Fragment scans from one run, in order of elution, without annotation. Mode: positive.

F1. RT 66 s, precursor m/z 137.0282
82.984 88
89.983 101
90.979 136
97.993 683
99.998 77
106.999 564
108.017 127
116.005 999
117.997 102
125.010 80

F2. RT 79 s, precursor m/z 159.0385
97.993 275
106.999 559
116.003 999
117.004 84
117.999 81
125.012 151
137.001 116
137.999 89
146.007 353
147.005 163

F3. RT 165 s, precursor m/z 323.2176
119.070 177
160.132 177
172.071 170
173.075 191
201.113 170
217.103 999
218.117 181
225.093 191
232.097 184
321.211 181

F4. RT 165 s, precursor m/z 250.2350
119.086 834
168.137 630
193.123 494
196.969 592
208.143 533
215.143 999
216.065 485
216.134 475
237.804 572
241.194 572

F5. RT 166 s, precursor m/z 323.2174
109.103 138
110.097 130
153.090 130
173.074 220
198.048 140
217.105 999
218.108 204
321.096 143
321.125 154
321.150 228

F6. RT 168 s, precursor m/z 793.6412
154.123 844
219.061 999
309.172 792
340.127 947
381.870 879
441.182 792
486.902 758
528.174 913
651.989 913
664.390 792

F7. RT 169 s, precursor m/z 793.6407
125.096 773
210.006 902
233.120 838
264.024 838
282.084 757
289.139 773
316.096 806
362.174 999
490.977 919
600.635 790

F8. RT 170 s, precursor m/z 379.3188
170.116 502
188.050 999
205.082 336
213.159 619
301.138 395
319.178 346
321.165 370
363.224 643
364.217 444
377.225 517

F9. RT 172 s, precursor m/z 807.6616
154.059 793
187.114 896
243.132 735
259.045 808
334.211 720
343.143 764
372.145 720
414.864 838
500.302 999
803.566 911

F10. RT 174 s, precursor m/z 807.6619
185.124 772
231.072 863
261.114 832
304.167 863
352.170 742
375.135 757
419.204 742
621.232 847
772.541 802
803.558 999

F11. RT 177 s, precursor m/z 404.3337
100.111 200
114.127 999
171.086 177
188.051 318
204.045 166
205.077 385
227.170 187
392.745 193
401.758 198
402.254 166

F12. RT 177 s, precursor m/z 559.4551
170.116 801
188.051 999
386.741 613
393.254 999
397.238 613
455.223 782
530.234 633
540.235 702
556.219 603
557.295 782

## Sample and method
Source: Cyanobacteria
Instrument: maXis
Study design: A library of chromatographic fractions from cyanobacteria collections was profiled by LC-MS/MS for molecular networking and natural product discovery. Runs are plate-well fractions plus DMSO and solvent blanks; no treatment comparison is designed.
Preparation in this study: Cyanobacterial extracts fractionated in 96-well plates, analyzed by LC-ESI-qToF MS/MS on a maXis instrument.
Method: LC-ESI-qToF MS/MS, maXis
Study: Cyanobacteria
